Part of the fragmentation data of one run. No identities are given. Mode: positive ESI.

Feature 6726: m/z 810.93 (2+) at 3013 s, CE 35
Dominant: [736.65]
Major: [1164.62, 788.11, 680.53, 679.87]
Minor: [1165.63, 793.63, 737.65, 722.59, 666.06]

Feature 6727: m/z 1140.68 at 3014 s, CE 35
Dominant: [1082.71, 1081.61]
Major: [1122.70, 1121.71, 1083.65]
Minor: [1123.79, 1084.72, 1010.52]
Trace: [1111.67, 1054.72]

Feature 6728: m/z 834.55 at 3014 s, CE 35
Dominant: [817.15, 591.37, 574.49, 573.52, 335.30, 313.40]
Major: [799.27, 561.37, 539.32]
Minor: [592.34]

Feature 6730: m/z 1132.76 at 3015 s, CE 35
Dominant: [1101.51]
Trace: [1102.52, 1083.74, 1043.46, 665.44]

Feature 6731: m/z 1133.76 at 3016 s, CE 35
Dominant: [1101.50]
Major: [1102.46]
Trace: [1043.48]

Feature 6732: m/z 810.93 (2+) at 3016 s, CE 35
Dominant: [736.66, 680.12]
Major: [1164.59, 788.12, 737.57, 666.10]
Minor: [1165.60, 793.14, 723.22, 681.05]

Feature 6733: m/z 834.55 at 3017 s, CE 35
Dominant: [817.40, 799.43, 591.36, 573.50, 335.29, 313.39]
Major: [592.50, 574.51, 561.33, 539.34]

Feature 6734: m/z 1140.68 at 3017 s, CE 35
Dominant: [1082.72, 1081.61]
Major: [1122.66, 1121.73, 1083.73]
Minor: [1123.74, 1084.82]
Trace: [1124.76, 1010.57, 914.64]

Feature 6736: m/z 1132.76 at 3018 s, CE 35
Dominant: [1101.44]
Minor: [1043.43]
Trace: [1102.43, 665.37]

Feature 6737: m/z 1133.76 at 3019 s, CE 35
Dominant: [1101.49]
Major: [1102.49]
Trace: [1083.82, 1044.50, 1043.52, 665.39]

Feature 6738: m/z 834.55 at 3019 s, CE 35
Dominant: [817.28, 591.33, 573.55, 335.29, 313.40]
Major: [799.44, 592.36, 574.55, 561.22, 539.25]

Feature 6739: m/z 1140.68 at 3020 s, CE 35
Dominant: [1082.66, 1081.60]
Major: [1122.69, 1121.67, 1083.68]
Minor: [1123.64, 1084.61, 1010.48]
Trace: [1124.64, 1111.74]

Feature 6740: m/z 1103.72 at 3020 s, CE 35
Dominant: [665.33]
Major: [1083.65, 1043.37, 666.36, 647.34]
Minor: [1084.64, 1044.40, 892.44, 486.31, 485.37]

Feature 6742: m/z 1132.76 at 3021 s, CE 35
Dominant: [1101.41]
Trace: [1102.44, 1043.44, 665.31]

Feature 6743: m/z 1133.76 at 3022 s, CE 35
Dominant: [1101.46]
Major: [1102.46]
Trace: [1043.48]

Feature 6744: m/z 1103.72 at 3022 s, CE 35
Dominant: [665.35]
Major: [1083.64, 1043.49, 666.37, 647.39]
Minor: [1084.66, 1044.53, 648.48, 486.33, 485.40]

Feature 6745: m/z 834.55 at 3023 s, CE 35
Dominant: [591.26, 573.49, 313.36]
Major: [817.45, 799.46, 574.55, 561.36, 539.19, 335.34]
Minor: [592.55]

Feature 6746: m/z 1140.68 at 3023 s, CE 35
Dominant: [1082.67, 1081.57]
Major: [1122.69, 1121.67, 1083.63]
Minor: [1123.66, 1084.72]
Trace: [1124.80, 1053.77, 1011.60]

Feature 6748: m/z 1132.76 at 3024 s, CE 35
Dominant: [1101.42]
Trace: [1102.45, 1083.57, 1043.46, 892.21, 665.44]

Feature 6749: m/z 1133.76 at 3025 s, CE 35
Dominant: [1101.46]
Major: [1102.50]
Trace: [1044.48]

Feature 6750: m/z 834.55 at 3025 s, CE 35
Dominant: [817.35, 591.32, 573.44, 313.35]
Major: [799.43, 592.33, 561.48, 539.28, 335.37]
Minor: [763.66]

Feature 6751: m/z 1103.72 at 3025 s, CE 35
Dominant: [665.32]
Major: [1083.66, 1043.45, 666.36]
Minor: [1084.66, 1044.46, 892.42, 647.33, 607.38, 486.32]

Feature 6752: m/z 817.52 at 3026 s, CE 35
Dominant: [799.36, 591.44, 573.48, 313.21]
Major: [800.58, 781.59, 745.19, 592.34, 561.26, 539.34]

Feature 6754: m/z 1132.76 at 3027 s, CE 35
Dominant: [1101.41]
Trace: [1102.44, 1043.54, 665.46]

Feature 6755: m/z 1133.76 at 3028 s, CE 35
Dominant: [1101.50]
Major: [1102.51]
Trace: [1044.24]

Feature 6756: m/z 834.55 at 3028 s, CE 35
Dominant: [817.44, 799.52, 591.23, 573.49, 561.38, 335.29, 313.34]
Major: [592.39, 574.47, 539.31]

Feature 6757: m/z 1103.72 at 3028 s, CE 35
Dominant: [665.37]
Major: [1083.58, 1044.51, 1043.48, 666.37, 647.30]
Minor: [1084.71, 892.38, 667.37, 485.33]

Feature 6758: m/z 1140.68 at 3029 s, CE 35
Dominant: [1082.64, 1081.65]
Major: [1122.72, 1121.62, 1083.70]
Minor: [1123.66, 1084.61]
Trace: [1124.57, 1053.62, 1010.72]

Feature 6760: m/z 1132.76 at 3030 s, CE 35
Dominant: [1101.43]
Minor: [1043.53]
Trace: [1102.30, 1083.72, 892.51, 665.33]

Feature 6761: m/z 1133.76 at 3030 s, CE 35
Dominant: [1101.48]
Major: [1102.60]
Trace: [1044.52, 1043.49]

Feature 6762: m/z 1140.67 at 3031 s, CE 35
Dominant: [1082.63, 1081.62]
Major: [1122.65, 1121.67, 1083.63]
Minor: [1123.76, 1111.81, 1084.68]
Trace: [1053.76, 1011.03]

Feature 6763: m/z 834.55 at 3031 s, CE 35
Dominant: [817.41, 591.41, 573.47, 313.37]
Major: [799.41, 592.54, 574.45, 561.33, 539.27, 335.39]

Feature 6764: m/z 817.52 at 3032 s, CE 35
Dominant: [799.37, 591.36, 573.63, 539.36, 313.28]
Major: [800.56, 562.73, 561.21, 335.39, 261.33]

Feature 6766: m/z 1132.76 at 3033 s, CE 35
Dominant: [1101.41]
Trace: [1102.54, 1043.38]

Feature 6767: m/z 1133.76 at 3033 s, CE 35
Dominant: [1101.51]
Major: [1102.52]
Trace: [1043.54]

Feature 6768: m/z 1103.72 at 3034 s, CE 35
Dominant: [665.34]
Major: [1044.50, 1043.45, 666.32, 647.36]
Minor: [1084.67, 1083.56, 607.40, 486.34, 485.36]

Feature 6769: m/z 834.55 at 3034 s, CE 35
Dominant: [817.37, 591.50, 573.49, 539.28, 313.26]
Major: [799.58, 592.40, 574.56, 561.26, 335.40]

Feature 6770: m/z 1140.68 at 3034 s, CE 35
Dominant: [1082.62, 1081.61]
Major: [1122.76, 1121.65, 1083.60]
Minor: [1123.67, 1111.76, 1084.61]
Trace: [1011.51, 1010.60]

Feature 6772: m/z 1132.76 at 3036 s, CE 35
Dominant: [1101.43]
Minor: [1102.38]
Trace: [1043.55, 665.37]

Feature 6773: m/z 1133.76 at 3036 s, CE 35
Dominant: [1101.44]
Major: [1102.62]
Trace: [1083.81, 1043.48, 665.28]

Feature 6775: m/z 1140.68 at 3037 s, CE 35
Dominant: [1082.66, 1081.61]
Major: [1121.69, 1083.66]
Minor: [1123.74, 1122.70, 1084.81]
Trace: [1054.51, 1053.57, 1010.63]

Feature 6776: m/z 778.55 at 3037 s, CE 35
Dominant: [595.64]
Major: [758.72, 741.63, 727.69, 711.59, 593.63, 573.09, 567.42, 519.46, 356.23]

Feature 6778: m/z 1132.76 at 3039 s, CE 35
Dominant: [1101.48]
Trace: [1102.43, 1043.66, 892.52, 665.37]

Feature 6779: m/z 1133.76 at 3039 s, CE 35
Dominant: [1101.51]
Major: [1102.48]
Trace: [1043.60]

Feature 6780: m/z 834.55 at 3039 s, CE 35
Dominant: [591.32, 573.51, 539.45, 313.44]
Major: [818.42, 817.46, 799.47, 592.31, 561.27, 335.35]

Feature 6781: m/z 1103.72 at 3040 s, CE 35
Dominant: [665.32]
Major: [1043.47, 666.33, 647.42]
Minor: [1084.62, 1083.56, 1044.53, 892.50, 486.27, 485.35]

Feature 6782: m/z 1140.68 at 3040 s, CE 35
Dominant: [1082.71, 1081.60]
Major: [1122.68, 1121.65, 1083.67]
Minor: [1123.73]
Trace: [1124.70, 1111.66, 1084.63, 1053.75]

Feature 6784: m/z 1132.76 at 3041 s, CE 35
Dominant: [1101.45]
Minor: [1043.56]
Trace: [1102.39, 665.39]

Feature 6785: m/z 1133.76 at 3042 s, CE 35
Dominant: [1101.46]
Major: [1102.53]
Trace: [1044.51, 665.33]

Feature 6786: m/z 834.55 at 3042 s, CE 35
Dominant: [591.37, 573.44, 313.36]
Major: [817.32, 800.47, 799.52, 561.21, 539.38, 335.47]
Minor: [574.64]

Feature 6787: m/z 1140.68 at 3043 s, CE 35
Dominant: [1082.65, 1081.60]
Major: [1122.66, 1121.68, 1083.65]
Minor: [1123.69, 1084.52, 1010.56]
Trace: [1053.73, 1011.59]

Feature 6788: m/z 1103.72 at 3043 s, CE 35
Dominant: [665.32]
Major: [1044.48, 1043.47, 666.31, 647.28]
Minor: [1084.57, 1083.61, 892.51, 607.38, 485.29]

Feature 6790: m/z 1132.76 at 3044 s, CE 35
Dominant: [1101.49]
Trace: [1102.56, 1043.45, 665.18]

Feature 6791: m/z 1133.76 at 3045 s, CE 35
Dominant: [1101.44]
Major: [1102.48]
Trace: [1043.48]

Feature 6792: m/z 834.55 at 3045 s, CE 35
Dominant: [799.58, 573.57, 335.42, 313.32]
Major: [817.65, 817.03, 591.48, 574.60, 561.32, 539.35]

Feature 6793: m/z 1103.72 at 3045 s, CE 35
Dominant: [665.37]
Major: [1083.67, 1044.58, 1043.48, 666.33]
Minor: [1084.60, 892.42, 647.29, 607.41, 485.33]

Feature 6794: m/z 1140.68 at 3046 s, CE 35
Dominant: [1082.60, 1081.58]
Major: [1122.73, 1121.68, 1083.70]
Minor: [1123.71, 1084.71, 1010.46]
Trace: [1053.64, 915.43]

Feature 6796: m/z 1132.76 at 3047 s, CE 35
Dominant: [1101.46]
Minor: [1043.44]
Trace: [1102.54, 1083.41, 665.48]

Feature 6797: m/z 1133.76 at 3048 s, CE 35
Dominant: [1101.47]
Major: [1102.53]
Trace: [1043.38, 665.34]

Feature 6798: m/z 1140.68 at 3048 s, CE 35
Dominant: [1082.62, 1081.59]
Major: [1122.68, 1121.70, 1083.66]
Minor: [1123.69, 1010.68]
Trace: [1124.59, 1084.75, 1054.66]

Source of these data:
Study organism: Solanum melongena
Mass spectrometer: LTQ-FT (Thermo Fisher Scientific)
This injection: organism: Solanum melongena; tissue: flesh of fruit; cultivar: Senryounigou
Title: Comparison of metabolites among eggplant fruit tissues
